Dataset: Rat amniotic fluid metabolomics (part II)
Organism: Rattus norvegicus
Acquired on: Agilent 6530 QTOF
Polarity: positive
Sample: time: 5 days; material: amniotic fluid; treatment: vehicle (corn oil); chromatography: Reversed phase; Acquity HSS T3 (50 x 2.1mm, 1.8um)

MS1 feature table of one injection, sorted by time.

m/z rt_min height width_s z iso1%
774.028 24.63 5.2e3 7 - -
749.027 24.63 3.9e3 3 - -
778.547 24.63 3.8e3 6 2 99
817.556 24.63 3.2e3 5 - -
799.033 24.63 3.0e3 3 1 50
406.749 24.64 1.2e4 5 2 52
792.587 24.64 1.2e4 5 1 62
773.537 24.64 7.2e3 7 - -
799.545 24.64 3.0e3 9 2 49
808.032 24.64 2.3e3 4 - -
809.019 24.64 2.2e3 7 - -
782.548 24.64 6.5e3 4 - -
794.041 24.64 2.3e3 7 - -
415.771 24.65 5.5e3 5 2 67
876.513 24.65 2.3e3 9 - -
423.296 24.66 6.4e3 5 - -
886.513 24.66 2.9e3 8 - -
775.030 24.66 2.4e3 8 - -
811.530 24.66 2.4e3 3 - -
819.538 24.67 8.3e3 4 - -
783.036 24.67 4.2e3 6 - -
790.067 24.67 3.0e3 9 - -
813.516 24.67 3.0e3 4 2 61
754.555 24.68 1.1e4 4 - -
395.749 24.68 1.1e4 6 2 53
787.539 24.68 6.7e3 4 2 85
396.748 24.68 6.1e3 5 2 45
451.742 24.68 4.8e3 6 2 57
438.741 24.68 4.2e3 6 2 53
577.284 24.68 3.4e3 14 1 41
446.730 24.68 2.2e3 7 2 57
836.500 24.69 8.2e3 6 1 50
762.528 24.69 7.8e3 5 2 90
591.263 24.69 5.0e3 6 1 48
354.194 24.69 3.9e3 7 - -
764.544 24.69 3.6e3 11 - -
817.531 24.69 3.4e3 6 - -
388.759 24.69 3.2e3 3 - -
821.533 24.69 2.5e3 6 - -
827.497 24.69 2.4e3 4 - -
826.506 24.69 4.0e3 6 - -
910.493 24.70 2.1e3 10 1 65
127.968 24.72 6.9e3 7 - -
182.970 24.72 3.5e3 14 - -
782.058 24.72 3.4e3 9 - -
671.574 24.73 9.7e3 5 1 52
815.560 24.73 8.2e3 4 - -
827.708 24.73 5.0e3 6 1 68
795.572 24.73 3.5e3 4 - -
853.719 24.73 3.1e3 5 - -
874.550 24.73 2.9e3 4 - -
808.569 24.74 7.5e3 6 - -
141.963 24.74 7.4e3 16 - -
773.545 24.74 6.2e3 5 - -
851.708 24.74 5.9e3 5 - -
424.774 24.74 3.8e3 7 - -
856.735 24.74 2.1e3 3 1 45
394.750 24.74 1.0e4 4 2 65
403.771 24.75 1.2e4 4 2 49
412.765 24.75 4.2e3 5 - -
413.262 24.75 2.4e3 5 2 78
785.577 24.76 8.8e3 7 - -
770.052 24.76 3.9e3 5 1 46
836.515 24.76 3.1e3 6 - -
766.569 24.77 9.2e3 9 1 54
127.956 24.77 8.1e3 3 - -
818.569 24.77 3.6e3 5 - -
795.063 24.77 2.6e3 6 - -
841.545 24.78 6.5e3 3 - -
398.289 24.78 2.7e3 4 2 76
792.052 24.78 2.3e3 7 - -
744.590 24.79 3.9e3 7 1 50
767.052 24.79 2.8e3 5 1 44
775.049 24.79 2.5e3 8 - -
718.547 24.79 2.4e3 6 1 57
617.280 24.79 2.3e3 7 - -
776.045 24.79 2.2e3 4 1 62
864.515 24.79 4.8e3 10 - -
800.547 24.79 3.0e3 6 2 68
843.536 24.79 2.9e3 12 - -
421.268 24.79 2.4e3 10 - -
848.530 24.79 2.4e3 5 - -
834.541 24.80 5.1e3 3 2 50
845.032 24.80 4.0e3 4 1 33
409.755 24.80 3.6e3 7 2 55
847.537 24.80 3.0e3 4 2 68
452.251 24.80 3.0e3 7 - -
912.519 24.80 2.9e3 8 - -
809.044 24.80 2.8e3 7 - -
815.050 24.80 2.4e3 6 - -
408.756 24.81 7.4e3 7 2 50
391.776 24.81 4.6e3 6 2 52
401.768 24.81 4.4e3 6 2 52
808.559 24.81 4.1e3 5 - -
548.024 24.81 2.7e3 5 3 115
771.564 24.81 2.6e3 8 2 93
832.037 24.81 2.5e3 5 - -
459.735 24.81 2.5e3 8 - -
801.209 24.81 2.4e3 3 3 156
788.543 24.82 1.2e4 5 2 90
813.550 24.82 9.4e3 5 2 89
339.184 24.82 8.8e3 6 1 21
805.062 24.82 3.3e3 6 - -
865.516 24.82 3.2e3 7 1 65
839.528 24.82 2.6e3 6 2 71
407.759 24.82 2.5e3 8 2 63
902.510 24.82 2.1e3 5 - -
862.513 24.83 8.4e3 8 1 51
464.749 24.83 7.2e3 7 2 54
451.749 24.83 5.9e3 6 - -
852.523 24.83 4.4e3 9 1 57
781.555 24.83 4.3e3 3 - -
808.081 24.83 2.5e3 5 - -
767.577 24.84 3.4e3 4 - -
848.034 24.84 2.3e3 5 2 96
840.530 24.84 1.2e4 5 1 54
854.495 24.84 2.9e3 7 - -
766.078 24.85 2.2e3 5 - -
735.599 24.86 2.7e3 3 - -
733.621 24.87 1.2e4 5 - -
386.287 24.87 9.3e3 5 - -
386.783 24.87 5.8e3 3 - -
182.969 24.87 3.7e3 4 - -
799.572 24.87 3.2e3 5 2 87
792.560 24.88 5.7e3 4 1 49
806.597 24.88 4.6e3 4 - -
415.763 24.88 4.1e3 3 2 51
817.065 24.88 4.1e3 5 - -
411.293 24.88 3.0e3 6 - -
825.557 24.88 2.8e3 10 2 81
815.549 24.88 2.7e3 9 - -
833.616 24.89 8.5e3 3 - -
805.610 24.89 6.7e3 3 - -
436.303 24.89 4.6e3 5 - -
757.582 24.89 4.4e3 5 - -
416.780 24.89 1.2e4 5 2 58
855.639 24.89 9.7e3 4 - -
819.579 24.89 6.6e3 5 2 75
425.769 24.89 4.0e3 5 2 56
918.552 24.89 3.1e3 4 1 63
587.467 24.90 2.2e3 5 1 52
924.569 24.91 5.5e3 5 1 61
914.534 24.91 5.2e3 11 1 58
185.109 24.91 4.1e3 25 - -
750.548 24.91 3.7e3 6 - -
394.749 24.91 3.7e3 3 - -
936.519 24.91 3.2e3 7 1 62
772.538 24.91 2.5e3 5 - -
587.463 24.91 2.3e3 5 1 51
884.574 24.91 2.3e3 5 1 74
127.956 24.92 7.7e3 11 - -
127.980 24.92 5.7e3 11 - -
637.479 24.92 4.8e3 4 1 53
851.702 24.92 3.9e3 5 1 64
754.570 24.92 2.8e3 5 - -
671.574 24.93 8.6e3 5 1 49
141.964 24.93 6.8e3 4 - -
827.707 24.93 4.1e3 6 - -
146.958 24.93 2.7e3 52 - -
905.754 24.93 2.5e3 6 1 62
695.573 24.94 1.1e4 5 1 49
844.561 24.94 2.8e3 4 - -
744.560 24.94 2.3e3 5 - -
339.187 24.94 2.3e3 7 - -
852.702 24.94 2.1e3 7 - -
792.576 24.94 6.4e3 5 1 47
845.081 24.94 2.3e3 6 - -
807.564 24.95 3.5e3 9 2 71
504.346 24.95 3.3e3 5 1 40
901.572 24.96 4.9e3 8 - -
383.367 24.96 4.3e3 4 1 33
902.536 24.96 2.9e3 11 1 65
403.755 24.97 1.2e4 5 2 57
890.542 24.97 7.8e3 6 1 60
404.767 24.97 3.0e3 3 - -
841.567 24.97 2.7e3 6 2 76
796.565 24.97 2.4e3 8 - -
805.067 24.97 2.4e3 6 - -
797.055 24.97 2.2e3 8 - -
790.540 24.98 1.3e4 4 1 53
770.573 24.98 3.9e3 8 - -
886.539 24.98 2.5e3 10 - -
809.053 24.99 8.4e3 5 1 36
848.552 24.99 2.8e3 6 - -
859.050 24.99 2.7e3 6 1 70
830.891 24.99 3.8e3 4 3 102
884.533 24.99 3.5e3 8 - -
822.568 24.99 2.6e3 8 2 51
915.531 24.99 2.4e3 6 - -
851.893 24.99 2.3e3 4 - -
838.560 25.00 9.4e3 5 2 93
433.765 25.00 8.7e3 6 2 53
361.168 25.00 8.6e3 6 1 24
863.565 25.00 7.7e3 4 2 98
434.764 25.00 4.5e3 6 2 50
476.757 25.00 4.3e3 6 2 52
426.777 25.00 3.9e3 6 2 40
718.576 25.00 3.7e3 5 1 42
490.257 25.00 2.8e3 6 - -
416.788 25.00 2.6e3 2 - -
343.195 25.00 2.4e3 6 - -
912.528 25.01 6.3e3 7 1 61
489.757 25.01 5.2e3 7 2 52
895.046 25.01 3.2e3 6 1 46
859.562 25.01 2.8e3 4 - -
581.368 25.01 2.7e3 4 3 97
904.509 25.01 2.3e3 6 1 64
378.765 25.01 2.1e3 5 - -
900.570 25.02 8.7e3 8 - -
127.970 25.02 5.3e3 4 - -
843.567 25.02 2.3e3 8 - -
892.540 25.03 4.0e3 13 - -
885.543 25.03 3.0e3 9 - -
740.556 25.03 3.0e3 7 1 53
605.318 25.03 2.9e3 10 - -
748.584 25.03 2.6e3 6 - -
890.537 25.04 7.5e3 13 - -
852.067 25.04 4.1e3 8 2 62
820.581 25.04 1.2e4 6 2 85
826.559 25.04 5.4e3 6 2 88
619.295 25.04 5.3e3 11 1 48
778.613 25.04 3.6e3 5 1 54
744.551 25.04 2.4e3 4 1 67
790.560 25.05 2.3e3 5 - -
873.552 25.05 2.2e3 16 2 74
846.556 25.05 2.1e3 5 2 78
860.548 25.06 3.5e3 4 1 70
805.573 25.07 1.1e4 5 2 113
870.553 25.07 9.9e3 6 1 51
337.168 25.07 5.7e3 7 1 26
888.528 25.07 5.6e3 7 1 61
421.764 25.07 5.4e3 6 2 56
477.757 25.07 4.6e3 6 2 65
464.757 25.07 3.2e3 6 2 63
422.264 25.07 2.9e3 5 - -
824.557 25.07 2.3e3 10 - -
814.562 25.08 4.6e3 5 2 90
878.547 25.08 3.8e3 4 - -
422.763 25.08 3.2e3 6 2 55
880.515 25.08 2.5e3 7 1 68
414.777 25.08 2.4e3 5 - -
879.525 25.08 2.2e3 5 - -
588.533 25.09 3.6e3 6 1 44
878.533 25.09 3.6e3 3 - -
938.536 25.09 2.3e3 8 1 54
876.569 25.09 1.1e4 6 1 61
866.542 25.09 9.8e3 7 1 56
831.634 25.09 8.8e3 7 - -
424.301 25.09 4.3e3 9 - -
962.528 25.09 2.6e3 13 - -
424.305 25.11 4.9e3 9 - -
834.080 25.13 2.4e3 7 - -
852.704 25.13 2.2e3 6 - -
836.614 25.14 7.1e3 8 1 62
437.785 25.14 5.1e3 7 2 53
214.986 25.14 2.5e3 17 - -
794.585 25.14 2.1e3 7 - -
127.956 25.14 7.5e3 9 - -
155.128 25.14 2.3e3 14 - -
702.543 25.15 8.3e3 5 1 46
637.482 25.15 5.2e3 5 1 45
144.978 25.15 4.9e3 75 - -
724.526 25.15 3.9e3 6 1 66
775.564 25.15 3.5e3 4 - -
128.982 25.15 2.3e3 20 - -
842.595 25.15 2.2e3 5 1 83
379.773 25.16 9.6e3 6 2 51
752.560 25.16 8.0e3 5 1 50
804.626 25.16 6.3e3 10 1 47
370.750 25.16 6.1e3 5 2 53
766.572 25.16 3.7e3 6 1 50
388.759 25.16 2.2e3 6 2 48
395.757 25.17 6.7e3 5 2 53
429.373 25.17 4.7e3 6 1 30
147.955 25.17 4.5e3 113 - -
127.963 25.18 8.3e3 9 - -
158.996 25.18 2.7e3 19 - -
539.408 25.18 2.3e3 10 1 51
796.584 25.19 5.3e3 7 1 58
182.969 25.19 3.8e3 40 - -
625.480 25.21 2.5e3 5 - -
827.709 25.22 5.8e3 15 - -
851.710 25.22 5.6e3 16 1 66
182.973 25.22 3.4e3 6 - -
857.694 25.22 2.5e3 3 - -
865.722 25.22 2.3e3 26 1 68
229.943 25.22 2.3e3 14 - -
842.598 25.22 2.2e3 8 - -
901.725 25.22 2.2e3 13 1 67
798.546 25.23 9.9e3 6 1 55
188.977 25.23 5.1e3 164 - -
814.512 25.23 3.0e3 4 1 55
272.946 25.23 3.0e3 15 - -
927.741 25.23 2.3e3 32 - -
185.990 25.24 5.2e3 251 - -
880.745 25.24 3.1e3 8 - -
305.018 25.24 2.5e3 35 - -
828.711 25.24 3.4e3 15 - -
907.764 25.24 3.0e3 13 - -
925.723 25.25 3.2e3 34 - -
853.721 25.25 2.9e3 15 - -
670.564 25.25 2.3e3 13 - -
867.738 25.26 2.6e3 14 - -
563.467 25.27 1.1e4 4 1 36
856.744 25.28 6.4e3 15 - -
369.352 25.28 4.7e3 36 1 34
669.559 25.29 4.4e3 12 - -
397.383 25.29 9.0e3 5 1 34
402.766 25.30 3.5e3 6 - -
848.535 25.30 2.9e3 6 - -
401.767 25.32 5.1e3 6 2 57
826.547 25.32 3.7e3 5 - -
728.559 25.32 3.1e3 7 1 73
801.579 25.32 2.5e3 6 2 66
603.300 25.32 2.3e3 6 - -
778.572 25.33 4.4e3 21 1 56
800.565 25.33 2.8e3 21 - -
437.310 25.33 2.5e3 8 - -
383.758 25.33 2.2e3 7 2 56
892.556 25.33 2.1e3 8 1 64
399.296 25.34 9.9e3 6 2 55
818.604 25.34 5.7e3 5 1 54
816.583 25.34 5.2e3 6 1 56
820.586 25.34 2.1e3 11 - -
858.606 25.34 1.2e4 5 1 59
774.545 25.34 7.5e3 5 - -
794.599 25.34 3.6e3 4 1 58
425.785 25.35 8.1e3 9 1 22
817.602 25.35 3.0e3 7 - -
395.758 25.36 1.0e4 5 2 50
437.789 25.36 3.7e3 5 2 61
590.547 25.37 2.4e3 4 1 52
722.525 25.38 5.1e3 5 1 50
776.422 25.38 2.3e3 5 1 64
765.380 25.39 1.1e4 5 1 47
694.496 25.39 9.3e3 5 - -
371.718 25.39 9.1e3 5 2 49
790.403 25.39 5.4e3 5 1 63
747.407 25.39 4.2e3 5 1 45
426.287 25.39 4.0e3 9 - -
701.413 25.39 3.1e3 4 1 43
755.352 25.39 3.0e3 6 1 50
127.957 25.40 9.0e3 21 - -
182.973 25.42 3.2e3 4 - -
214.984 25.42 2.2e3 15 - -
846.576 25.43 2.7e3 3 1 66
842.568 25.44 4.5e3 6 1 57
537.396 25.44 4.4e3 5 1 37
807.633 25.44 6.2e3 6 - -
852.569 25.44 4.5e3 5 1 57
409.765 25.44 3.4e3 7 2 52
785.076 25.44 3.0e3 3 - -
782.583 25.44 2.7e3 6 1 49
808.622 25.45 4.2e3 6 - -
412.801 25.45 3.6e3 7 - -
127.964 25.49 8.6e3 11 - -
641.516 25.49 2.2e3 3 - -
408.765 25.49 3.9e3 13 2 50
158.997 25.49 2.2e3 9 - -
853.707 25.49 2.1e3 6 - -
187.984 25.50 3.5e3 277 - -
167.064 25.51 5.0e3 8 - -
214.985 25.51 2.6e3 23 - -
309.207 25.51 2.4e3 14 - -
690.558 25.51 2.3e3 5 - -
689.155 25.52 4.6e3 6 1 70
426.286 25.52 4.0e3 6 2 45
272.945 25.52 3.1e3 5 - -
689.160 25.53 4.3e3 6 - -
684.203 25.53 2.7e3 5 - -
857.737 25.54 2.1e3 16 - -
185.109 25.55 4.8e3 23 - -
229.943 25.55 2.5e3 30 - -
853.718 25.55 2.3e3 9 - -
713.515 25.56 6.3e3 5 1 53
901.726 25.56 2.2e3 13 1 77
973.723 25.56 2.1e3 38 - -
796.614 25.57 6.2e3 6 - -
100.962 25.57 2.3e3 21 - -
161.972 25.57 2.3e3 48 - -
417.782 25.58 4.5e3 6 2 56
818.607 25.59 8.1e3 7 1 59
392.766 25.59 5.4e3 6 1 16
785.646 25.59 7.9e3 5 1 55
412.303 25.59 6.5e3 8 2 54
746.577 25.59 4.9e3 6 1 53
807.630 25.61 9.2e3 6 1 56
994.715 25.61 4.8e3 5 1 67
879.588 25.61 3.7e3 8 - -
964.535 25.62 3.4e3 8 1 66
812.081 25.62 3.2e3 6 - -
478.762 25.62 2.9e3 6 - -
507.360 25.62 2.5e3 8 - -
619.296 25.62 2.3e3 7 - -
872.571 25.63 3.4e3 7 1 61
808.088 25.63 2.4e3 5 - -
890.550 25.63 2.1e3 9 - -
868.559 25.64 7.0e3 7 1 56
878.586 25.64 6.7e3 7 - -
506.361 25.64 7.5e3 7 - -
